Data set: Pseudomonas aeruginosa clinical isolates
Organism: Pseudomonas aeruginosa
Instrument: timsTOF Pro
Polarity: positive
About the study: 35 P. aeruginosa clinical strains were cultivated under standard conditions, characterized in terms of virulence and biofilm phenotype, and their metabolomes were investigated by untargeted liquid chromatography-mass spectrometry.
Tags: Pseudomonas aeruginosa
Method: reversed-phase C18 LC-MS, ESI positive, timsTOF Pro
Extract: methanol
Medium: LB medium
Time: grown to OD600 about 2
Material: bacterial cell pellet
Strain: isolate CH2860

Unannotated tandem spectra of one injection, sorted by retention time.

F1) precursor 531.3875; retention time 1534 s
> 531.386 1.00
> 90.976 0.06
> 529.462 0.05
> 263.126 0.05
> 277.182 0.04
> 346.260 0.04
> 349.235 0.04
> 108.083 0.04
> 404.328 0.03
> 288.178 0.03
> 367.217 0.03
> 529.555 0.03
> 196.116 0.03
> 224.141 0.03
> 445.377 0.03
> 206.100 0.03
> 390.318 0.03
> 185.074 0.02
> 391.390 0.02
> 226.960 0.02
> 174.133 0.02
> 306.222 0.02
> 374.282 0.02
> 403.319 0.02
> 308.237 0.02
> 187.085 0.02
> 225.783 0.02
> 263.154 0.02
> 475.415 0.02
> 490.439 0.02

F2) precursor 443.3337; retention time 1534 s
> 443.334 1.00
> 174.127 0.11
> 398.194 0.05
> 403.303 0.05
> 261.133 0.04
> 397.108 0.03
> 101.069 0.03
> 172.119 0.03
> 208.981 0.03
> 254.152 0.03
> 262.120 0.03
> 311.161 0.02
> 152.951 0.02
> 294.176 0.02

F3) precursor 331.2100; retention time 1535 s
> 331.211 1.00
> 299.152 0.10
> 118.069 0.10
> 69.033 0.09
> 158.096 0.07
> 191.070 0.07
> 119.090 0.06
> 171.104 0.06
> 82.073 0.06
> 115.054 0.06
> 184.110 0.06
> 238.156 0.06
> 261.132 0.06
> 258.114 0.06
> 257.105 0.05
> 256.003 0.05
> 203.025 0.05
> 264.054 0.04
> 145.025 0.04
> 209.212 0.04
> 275.113 0.04
> 98.983 0.04
> 300.164 0.03

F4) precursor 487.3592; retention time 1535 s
> 487.360 1.00
> 194.119 0.08
> 90.977 0.08
> 81.018 0.07
> 118.078 0.06
> 245.077 0.06
> 204.085 0.06
> 165.111 0.06
> 195.123 0.06
> 290.100 0.05
> 366.167 0.05
> 165.122 0.05
> 165.921 0.04
> 121.103 0.04
> 158.964 0.04
> 183.092 0.04
> 262.137 0.04
> 216.928 0.04
> 347.258 0.03
> 387.140 0.03
> 175.063 0.03
> 164.103 0.03
> 222.131 0.02
> 306.219 0.02
> 344.240 0.02
> 203.158 0.02
> 330.218 0.02
> 166.918 0.02

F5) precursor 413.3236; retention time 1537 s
> 413.323 1.00
> 60.079 0.14
> 275.126 0.11
> 213.125 0.10
> 134.097 0.09
> 301.142 0.09
> 343.205 0.08
> 87.080 0.08
> 140.960 0.07
> 279.121 0.06
> 367.332 0.06
> 401.099 0.05

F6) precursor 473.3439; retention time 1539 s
> 473.343 1.00
> 55.053 0.10
> 218.098 0.09
> 313.185 0.08
> 130.159 0.08
> 316.207 0.08
> 328.165 0.07
> 344.241 0.06
> 67.054 0.06
> 257.116 0.06
> 120.081 0.06
> 135.005 0.06
> 158.966 0.06
> 147.092 0.05
> 456.233 0.05
> 86.060 0.05
> 166.078 0.05
> 176.071 0.05
> 471.811 0.05
> 208.113 0.04
> 413.306 0.04
> 471.335 0.04
> 90.979 0.04
> 88.113 0.04
> 156.139 0.04
> 277.176 0.04
> 346.254 0.04
> 290.188 0.03
> 366.183 0.03
> 250.162 0.03
> 428.162 0.03
> 431.367 0.03

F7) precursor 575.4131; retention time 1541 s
> 575.411 1.00
> 173.135 0.06
> 201.162 0.06
> 432.354 0.05
> 463.414 0.05
> 562.820 0.05
> 173.115 0.05
> 543.474 0.05
> 185.121 0.05
> 162.054 0.05
> 177.088 0.04
> 329.162 0.04
> 309.334 0.04
> 255.202 0.04
> 573.528 0.04
> 226.951 0.04
> 320.244 0.04
> 348.267 0.04
> 364.281 0.04
> 573.421 0.04
> 195.111 0.04
> 519.474 0.04
> 118.974 0.03
> 212.142 0.03
> 434.376 0.03
> 573.387 0.03
> 160.116 0.03
> 532.496 0.03
> 441.298 0.03
> 544.488 0.02
> 237.151 0.02
> 280.130 0.02
> 354.320 0.02

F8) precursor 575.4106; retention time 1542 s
> 575.413 1.00
> 294.226 0.08
> 532.486 0.08
> 225.150 0.07
> 106.972 0.07
> 295.156 0.07
> 406.349 0.07
> 133.102 0.07
> 268.204 0.07
> 84.080 0.07
> 315.189 0.07
> 427.350 0.07
> 239.166 0.06
> 290.098 0.06
> 404.336 0.06
> 296.237 0.06
> 435.384 0.06
> 228.168 0.05
> 280.203 0.05
> 108.949 0.05
> 223.131 0.05
> 364.181 0.05
> 173.119 0.05
> 476.427 0.05
> 214.156 0.05
> 269.200 0.05
> 390.312 0.05
> 489.310 0.05
> 172.110 0.04
> 198.125 0.04
> 516.457 0.04
> 573.526 0.04
> 531.481 0.04
> 462.418 0.04
> 334.250 0.04
> 366.311 0.04

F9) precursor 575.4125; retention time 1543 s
> 575.414 1.00
> 573.527 0.15
> 174.126 0.09
> 265.185 0.08
> 95.087 0.07
> 302.097 0.06
> 350.281 0.06
> 228.085 0.06
> 478.441 0.06
> 555.332 0.06
> 145.097 0.06
> 237.147 0.06
> 296.246 0.06
> 123.041 0.06
> 187.111 0.06
> 184.114 0.05
> 305.140 0.05
> 239.076 0.05
> 197.117 0.05
> 558.504 0.05
> 361.277 0.05
> 215.168 0.05
> 267.104 0.05
> 147.103 0.04
> 185.133 0.04
> 348.197 0.04
> 350.296 0.04
> 573.500 0.04
> 488.237 0.04
> 420.275 0.04
> 256.206 0.04
> 461.198 0.04
> 547.511 0.04
> 555.253 0.04
> 266.190 0.03
> 376.204 0.03

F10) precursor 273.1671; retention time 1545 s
> 273.166 1.00
> 172.987 0.15
> 101.070 0.14
> 85.040 0.07
> 211.130 0.07
> 62.929 0.05
> 121.969 0.04
> 166.987 0.04
> 159.104 0.03
> 177.986 0.03
> 217.872 0.03

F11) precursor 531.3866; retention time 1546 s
> 531.386 1.00
> 90.977 0.14
> 158.965 0.13
> 203.081 0.07
> 529.406 0.06
> 196.109 0.06
> 196.122 0.06
> 218.109 0.06
> 376.298 0.06
> 486.410 0.05
> 174.094 0.05
> 389.295 0.05
> 491.427 0.05
> 237.144 0.05
> 328.983 0.04
> 379.317 0.04
> 327.226 0.04
> 174.132 0.04
> 199.132 0.04
> 349.179 0.04
> 416.327 0.04
> 263.125 0.04
> 462.344 0.04
> 240.173 0.03
> 130.063 0.03
> 491.312 0.03
> 210.126 0.03
> 192.956 0.03
> 502.444 0.02

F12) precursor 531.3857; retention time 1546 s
> 531.384 1.00
> 529.367 0.08
> 159.118 0.07
> 287.087 0.06
> 529.461 0.06
> 282.226 0.05
> 239.154 0.05
> 349.177 0.05
> 472.404 0.05
> 109.100 0.04
> 255.099 0.04
> 259.092 0.04
> 101.071 0.04
> 191.029 0.04
> 107.074 0.04
> 489.407 0.04
> 226.950 0.04
> 229.190 0.04
> 201.092 0.04
> 335.255 0.04
> 385.267 0.04
> 509.882 0.03
> 158.098 0.03
> 265.102 0.03
> 274.253 0.03
> 237.154 0.03
> 160.075 0.03
> 215.161 0.03
> 294.220 0.03
> 362.308 0.03
> 406.342 0.03
> 529.335 0.03
> 393.331 0.03
> 184.113 0.02
> 192.085 0.02
> 516.453 0.02

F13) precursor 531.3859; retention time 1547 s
> 531.386 1.00
> 194.025 0.05
> 204.097 0.05
> 226.156 0.05
> 131.085 0.04
> 198.129 0.04
> 334.252 0.04
> 257.132 0.04
> 262.163 0.04
> 268.201 0.04
> 135.002 0.04
> 291.194 0.04
> 341.182 0.04
> 404.335 0.04
> 182.100 0.04
> 416.334 0.03
> 387.291 0.03
> 418.329 0.03
> 529.461 0.03
> 266.188 0.03
> 348.269 0.03
> 514.436 0.03
> 293.213 0.03
> 158.950 0.03
> 192.040 0.03
> 264.181 0.03
> 510.399 0.02
> 218.918 0.02
> 242.190 0.02
> 277.184 0.02
> 304.209 0.02
> 308.239 0.02
> 414.314 0.02
> 297.241 0.02
> 420.362 0.02
> 158.100 0.02

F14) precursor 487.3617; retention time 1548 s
> 487.360 1.00
> 81.019 0.11
> 90.975 0.09
> 150.090 0.09
> 165.114 0.09
> 166.119 0.08
> 122.061 0.07
> 156.957 0.06
> 133.088 0.05
> 158.964 0.05
> 194.116 0.05
> 189.061 0.04
> 94.026 0.04
> 220.128 0.04
> 318.208 0.04
> 418.779 0.04
> 258.965 0.03
> 286.171 0.03
> 206.097 0.03
> 226.958 0.03
> 203.074 0.03
> 305.161 0.03
> 344.239 0.03
> 80.946 0.03
> 210.104 0.03
> 400.299 0.03
> 216.924 0.02
> 350.988 0.02
> 192.098 0.02
> 352.251 0.02
> 372.368 0.02

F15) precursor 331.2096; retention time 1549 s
> 331.209 1.00
> 258.125 0.13
> 292.700 0.11
> 299.152 0.09
> 158.096 0.09
> 91.062 0.09
> 265.143 0.09
> 194.114 0.08
> 119.060 0.08
> 203.066 0.08
> 231.104 0.08
> 285.140 0.08
> 102.127 0.07
> 223.131 0.07
> 316.227 0.07
> 171.104 0.07
> 157.088 0.06
> 296.339 0.06
> 184.112 0.06
> 189.162 0.05
> 316.197 0.05
> 272.142 0.04
> 156.955 0.04
> 159.097 0.04
> 286.148 0.03

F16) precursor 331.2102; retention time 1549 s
> 331.209 1.00
> 134.098 0.11
> 60.063 0.09
> 158.097 0.08
> 299.151 0.07
> 258.124 0.07
> 170.097 0.07
> 301.172 0.07
> 302.193 0.07
> 171.102 0.06
> 286.142 0.06
> 300.153 0.06
> 219.003 0.06
> 174.127 0.05
> 195.112 0.05
> 131.074 0.05
> 265.183 0.04
> 50.903 0.03

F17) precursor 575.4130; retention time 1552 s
> 575.412 1.00
> 573.521 0.12
> 81.070 0.10
> 303.114 0.10
> 57.070 0.09
> 198.126 0.09
> 195.121 0.08
> 241.120 0.08
> 90.976 0.08
> 95.087 0.08
> 220.114 0.08
> 320.238 0.08
> 211.130 0.07
> 227.175 0.07
> 133.099 0.07
> 192.075 0.07
> 159.104 0.07
> 158.966 0.06
> 294.215 0.06
> 376.298 0.06
> 169.084 0.06
> 93.068 0.05
> 213.157 0.05
> 134.946 0.05
> 202.157 0.05
> 544.486 0.05
> 280.206 0.05
> 336.274 0.05
> 438.419 0.05
> 450.104 0.05
> 240.175 0.05
> 447.381 0.05
> 560.516 0.05
> 224.052 0.05
> 573.608 0.05
> 301.177 0.04

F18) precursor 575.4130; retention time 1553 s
> 575.411 1.00
> 264.172 0.11
> 214.158 0.08
> 213.157 0.07
> 224.139 0.07
> 60.045 0.07
> 287.145 0.07
> 159.100 0.06
> 341.199 0.06
> 364.298 0.06
> 174.127 0.05
> 200.142 0.05
> 573.433 0.05
> 366.266 0.05
> 532.503 0.05
> 200.060 0.05
> 460.294 0.05
> 573.513 0.05
> 161.133 0.05
> 546.497 0.05
> 573.394 0.05
> 573.499 0.05
> 204.177 0.05
> 366.311 0.05
> 173.106 0.04
> 266.098 0.04
> 282.221 0.04
> 531.278 0.04
> 278.158 0.04
> 222.127 0.03
> 535.393 0.03
> 540.456 0.03
> 306.944 0.03
> 210.129 0.03
> 263.165 0.03
> 302.883 0.03

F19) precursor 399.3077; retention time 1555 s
> 399.308 1.00
> 81.017 0.13
> 102.130 0.10
> 287.096 0.09
> 101.071 0.08
> 369.840 0.08
> 69.046 0.08
> 95.032 0.07
> 158.964 0.06
> 172.108 0.06
> 194.114 0.06
> 375.462 0.06
> 80.048 0.05
> 187.090 0.05
> 217.090 0.05
> 128.955 0.05
> 281.103 0.05
> 381.262 0.04
> 274.158 0.04
> 385.185 0.03

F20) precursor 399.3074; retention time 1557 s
> 399.307 1.00
> 81.017 0.11
> 94.026 0.09
> 101.073 0.07
> 208.181 0.06
> 185.117 0.05
> 90.978 0.05
> 198.129 0.04
> 204.107 0.04
> 370.239 0.04
> 242.170 0.04
> 167.049 0.03

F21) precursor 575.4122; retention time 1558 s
> 575.413 1.00
> 573.524 0.11
> 172.110 0.07
> 352.298 0.07
> 320.232 0.06
> 194.120 0.05
> 270.187 0.05
> 302.032 0.05
> 346.140 0.05
> 282.221 0.04
> 200.142 0.04
> 188.144 0.04
> 228.173 0.04
> 350.290 0.04
> 270.215 0.04
> 292.132 0.04
> 264.172 0.04
> 519.477 0.04
> 283.227 0.03
> 245.072 0.03
> 274.158 0.03
> 160.112 0.03
> 177.126 0.03
> 263.163 0.03
> 393.332 0.03
> 460.392 0.03
> 530.477 0.03
> 182.099 0.02
> 419.349 0.02
> 95.087 0.02
> 533.476 0.02
> 364.298 0.02
> 324.262 0.02
> 365.223 0.02
> 420.367 0.02
> 210.124 0.02

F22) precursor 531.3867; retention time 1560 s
> 531.385 1.00
> 90.976 0.09
> 390.162 0.08
> 238.156 0.08
> 488.303 0.07
> 86.097 0.06
> 529.456 0.06
> 221.119 0.06
> 132.081 0.06
> 145.063 0.06
> 158.964 0.06
> 106.952 0.06
> 115.076 0.05
> 162.127 0.05
> 185.121 0.05
> 444.362 0.05
> 159.972 0.04
> 250.155 0.04
> 349.182 0.04
> 199.136 0.04
> 224.145 0.04
> 236.141 0.04
> 261.073 0.03
> 381.334 0.03
> 529.557 0.03
> 502.243 0.03
> 332.238 0.03
> 370.664 0.03
> 405.335 0.03
> 276.161 0.02
> 376.269 0.02

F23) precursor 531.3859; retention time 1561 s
> 531.387 1.00
> 222.127 0.10
> 226.951 0.05
> 248.138 0.05
> 158.968 0.05
> 174.127 0.05
> 434.379 0.04
> 292.224 0.04
> 194.100 0.04
> 224.145 0.04
> 242.922 0.04
> 318.223 0.04
> 496.317 0.04
> 529.553 0.04
> 90.977 0.04
> 364.304 0.04
> 236.142 0.03
> 280.205 0.03
> 229.187 0.03
> 290.188 0.03
> 319.225 0.03
> 370.253 0.03
> 148.937 0.03
> 191.075 0.03
> 348.270 0.02
> 93.116 0.02
> 417.343 0.02
> 458.379 0.02
> 488.422 0.02
> 215.078 0.02
> 336.260 0.02
> 450.414 0.02

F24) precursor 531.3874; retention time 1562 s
> 531.386 1.00
> 250.158 0.11
> 529.456 0.10
> 90.976 0.09
> 158.965 0.08
> 58.072 0.08
> 226.078 0.07
> 184.112 0.06
> 236.145 0.06
> 175.135 0.06
> 283.020 0.06
> 508.227 0.06
> 130.157 0.05
> 226.950 0.05
> 402.315 0.05
> 258.066 0.05
> 290.189 0.05
> 173.084 0.05
> 242.188 0.05
> 364.030 0.05
> 529.404 0.04
> 221.121 0.04
> 82.944 0.04
> 514.442 0.04
> 268.204 0.04
> 529.548 0.04
> 161.123 0.04
> 462.395 0.04
> 416.330 0.03
> 279.194 0.03
> 360.270 0.03
> 297.242 0.03
> 304.209 0.02
> 490.412 0.02
> 430.342 0.02

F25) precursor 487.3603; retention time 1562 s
> 487.361 1.00
> 194.116 0.22
> 165.114 0.12
> 81.017 0.08
> 158.964 0.07
> 90.976 0.05
> 166.117 0.04
> 150.095 0.04
> 176.056 0.04
> 67.014 0.03
> 271.109 0.03
> 219.113 0.03
> 193.106 0.03
> 195.118 0.03
> 216.027 0.03
> 136.073 0.03
> 176.067 0.03
> 80.949 0.02
> 248.154 0.02
> 291.056 0.02
> 418.305 0.02
> 351.179 0.02
> 222.135 0.02
> 85.067 0.02
> 128.063 0.02
> 217.083 0.02
> 69.046 0.02
> 209.115 0.02
> 118.066 0.02
> 224.939 0.02
> 180.098 0.02
> 346.213 0.02
> 399.209 0.02
> 204.084 0.02
> 306.235 0.02
> 459.176 0.02

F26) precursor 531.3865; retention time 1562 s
> 531.386 1.00
> 158.964 0.08
> 186.128 0.08
> 90.976 0.08
> 529.473 0.07
> 334.252 0.07
> 234.120 0.06
> 486.414 0.06
> 250.159 0.06
> 151.111 0.06
> 504.454 0.05
> 457.364 0.05
> 529.366 0.05
> 198.127 0.05
> 226.952 0.05
> 310.249 0.05
> 347.095 0.04
> 485.290 0.04
> 142.059 0.04
> 271.128 0.04
> 186.073 0.04
> 326.172 0.04
> 379.314 0.04
> 430.342 0.04
> 514.443 0.04
> 238.161 0.04
> 318.217 0.04
> 463.396 0.04
> 283.225 0.04
> 492.241 0.04
> 278.191 0.03
> 488.430 0.03
> 343.226 0.03
> 464.239 0.03
> 489.373 0.03
> 238.113 0.03

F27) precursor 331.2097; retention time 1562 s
> 331.210 1.00
> 158.099 0.16
> 258.124 0.15
> 74.059 0.11
> 159.100 0.10
> 231.108 0.09
> 98.984 0.09
> 171.108 0.08
> 177.124 0.08
> 316.207 0.08
> 194.093 0.07
> 170.095 0.07
> 138.061 0.07
> 194.114 0.06
> 285.159 0.06
> 130.063 0.05
> 130.043 0.05
> 275.165 0.05
> 301.167 0.05
> 167.994 0.04
> 143.073 0.04
> 286.141 0.04

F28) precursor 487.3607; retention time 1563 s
> 487.361 1.00
> 165.113 0.15
> 158.155 0.06
> 194.114 0.06
> 150.089 0.05
> 94.026 0.05
> 174.129 0.05
> 236.138 0.05
> 145.959 0.05
> 187.086 0.04
> 346.164 0.04
> 96.088 0.04
> 232.103 0.04
> 249.154 0.04
> 226.949 0.04
> 318.222 0.04
> 217.062 0.04
> 400.259 0.04
> 431.344 0.04
> 260.145 0.04
> 375.292 0.04
> 80.946 0.03
> 108.041 0.03
> 173.003 0.03
> 336.265 0.03
> 134.093 0.03
> 153.070 0.03
> 259.119 0.03
> 284.911 0.03
> 485.402 0.03
> 210.109 0.03
> 328.191 0.03
> 137.082 0.03
> 276.175 0.03
> 263.260 0.02
> 485.484 0.02

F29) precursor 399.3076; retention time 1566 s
> 399.309 1.00
> 81.018 0.09
> 130.066 0.08
> 170.097 0.08
> 215.139 0.08
> 136.073 0.07
> 150.091 0.06
> 124.044 0.06
> 343.170 0.06
> 382.182 0.06
> 59.059 0.06
> 81.069 0.06
> 165.110 0.06
> 355.217 0.06
> 58.994 0.05
> 194.115 0.05
> 83.024 0.05
> 192.121 0.05
> 357.268 0.05
> 132.083 0.05
> 95.032 0.04
> 199.134 0.04
> 197.136 0.04
> 225.106 0.04
> 184.113 0.03

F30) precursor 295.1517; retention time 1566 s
> 90.977 1.00
> 158.963 0.27
> 295.152 0.10
> 123.043 0.07
> 226.954 0.05
> 192.087 0.04
> 120.057 0.03
> 64.976 0.03
> 101.060 0.03
